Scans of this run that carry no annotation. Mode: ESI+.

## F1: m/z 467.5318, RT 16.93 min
Mass|Abund
133.081|36
149.174|20
159.092|27
191.197|40
239.058|85
259.143|51
271.241|19
283.200|70
300.721|18
310.978|23
315.115|19
321.272|19
324.179|29
353.106|18
354.905|20
385.210|20
421.265|100
422.249|58
423.201|28
426.023|32
435.179|19
447.023|18
448.176|17
449.318|57
450.274|19
451.275|46
463.986|18
465.161|26

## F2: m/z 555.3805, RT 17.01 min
Mass|Abund
216.990|15
218.022|16
235.035|12
264.241|13
289.928|12
298.328|71
299.264|21
300.300|18
313.126|16
324.147|18
326.147|13
347.160|17
371.025|22
385.363|11
386.929|22
405.160|25
423.140|17
485.869|12
494.216|11
511.246|100
512.190|21
519.209|25
521.559|13
536.493|23
536.950|16
537.473|23
539.332|22
553.183|22

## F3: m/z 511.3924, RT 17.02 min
Mass|Abund
173.178|16
177.052|15
242.167|13
268.178|16
283.132|100
284.147|18
303.057|17
327.102|63
327.281|21
343.023|62
344.157|14
370.675|17
371.069|17
373.094|20
442.040|15
449.460|22
465.133|33
465.397|17
467.255|80
475.180|15
491.373|14
492.264|14
493.319|60
494.143|17
494.424|17
495.265|91
507.215|14
509.156|17

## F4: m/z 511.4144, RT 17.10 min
Mass|Abund
239.077|17
283.085|100
284.152|50
302.808|16
303.076|49
318.209|16
327.134|73
327.897|19
335.207|18
342.987|57
343.146|31
371.135|42
374.949|17
405.298|31
426.169|20
430.152|23
437.230|16
449.256|39
450.210|16
455.219|16
465.339|38
466.432|25
467.170|89
469.153|24
493.256|45
494.356|17
495.063|21
495.294|42

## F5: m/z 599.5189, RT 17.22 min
Mass|Abund
289.084|23
301.191|27
313.104|90
314.053|57
317.053|26
330.924|29
355.201|16
371.284|20
400.085|14
424.053|17
432.256|17
433.207|33
448.334|15
467.083|44
472.122|20
493.182|21
507.429|18
511.148|18
512.440|14
514.709|20
534.806|19
555.150|100
555.414|52
556.283|21
557.113|24
580.087|20
581.254|15
597.268|22

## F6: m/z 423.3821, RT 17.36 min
Mass|Abund
134.147|4
195.082|47
196.018|8
215.043|14
227.079|4
239.132|15
256.298|7
264.084|4
284.342|8
293.928|4
322.023|7
339.151|4
341.914|7
351.179|4
353.119|7
357.074|28
361.285|5
363.106|6
364.974|16
376.457|6
377.215|100
378.130|15
379.127|15
385.241|4
393.022|4
405.197|16
405.996|5
407.330|8

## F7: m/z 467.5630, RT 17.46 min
Mass|Abund
149.137|40
173.089|26
177.014|23
188.168|26
198.954|40
239.137|92
257.060|22
259.089|94
271.113|31
283.087|61
284.102|26
311.135|48
355.051|54
367.241|27
404.272|27
404.803|25
409.277|24
421.252|100
422.337|59
423.131|74
424.195|33
434.974|20
438.240|20
448.245|21
449.233|51
450.087|20
451.291|91
465.238|35

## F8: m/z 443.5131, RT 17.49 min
Mass|Abund
173.108|7
199.141|9
261.046|47
271.072|28
275.003|8
275.801|25
303.272|8
309.268|19
311.215|8
314.210|8
315.103|16
330.318|8
343.198|7
353.118|7
357.123|100
358.024|17
359.166|20
367.255|15
382.394|14
385.208|13
397.108|16
398.075|7
399.103|10
402.902|8
423.252|11
426.166|11
427.267|15
441.406|11

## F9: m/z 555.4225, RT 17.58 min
Mass|Abund
214.996|9
221.981|12
259.004|23
282.179|9
283.198|9
287.113|9
297.232|8
298.299|77
299.174|12
299.368|9
300.183|26
327.153|12
371.105|24
373.215|9
379.014|10
385.928|13
387.056|27
408.084|10
424.240|10
467.246|9
493.334|9
507.703|11
509.259|11
511.181|100
512.166|10
536.223|16
536.405|14
537.195|19

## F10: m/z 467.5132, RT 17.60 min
Mass|Abund
149.153|29
227.116|19
229.135|35
239.098|100
259.086|96
283.110|93
299.229|28
310.100|17
326.887|18
327.219|34
329.197|27
334.968|26
355.045|24
381.078|21
383.143|27
409.297|22
419.186|22
420.888|45
421.277|91
423.270|83
431.244|17
439.260|36
449.094|62
451.312|67
459.273|18
463.373|46
464.309|25
465.960|17

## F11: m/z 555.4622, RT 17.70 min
Mass|Abund
259.053|6
261.240|7
270.170|16
282.267|9
298.289|60
299.232|10
300.295|20
317.258|8
320.116|8
327.013|7
338.959|10
347.141|13
357.085|7
371.128|19
371.358|7
372.991|7
387.051|10
395.108|7
448.916|8
467.267|14
468.330|10
472.997|9
511.245|100
536.404|9
537.194|30
538.291|8
539.355|16
544.740|7

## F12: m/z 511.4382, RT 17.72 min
Mass|Abund
283.181|34
284.272|16
327.136|52
328.267|20
339.209|16
343.109|37
371.065|20
377.140|23
393.866|20
419.179|15
423.132|23
425.249|22
427.999|15
449.268|16
465.270|47
467.260|100
467.957|20
468.207|37
472.866|19
486.131|23
488.397|16
491.089|17
491.278|17
493.170|31
493.402|47
494.307|24
495.356|23
507.226|22

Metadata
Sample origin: Fungi
Acquired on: amaZon X
Preparation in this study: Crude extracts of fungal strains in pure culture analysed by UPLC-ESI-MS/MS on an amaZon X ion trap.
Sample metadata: material: crude extract of pure fungal culture; method: UPLC-ESI-MS/MS, amaZon X; setting: root endosphere isolate
Project: Metabolomics-based chemotaxonomy of root endophytic fungi - UPLC-ESI-MS/MS dataset
Keywords: Endophytes, Fungi
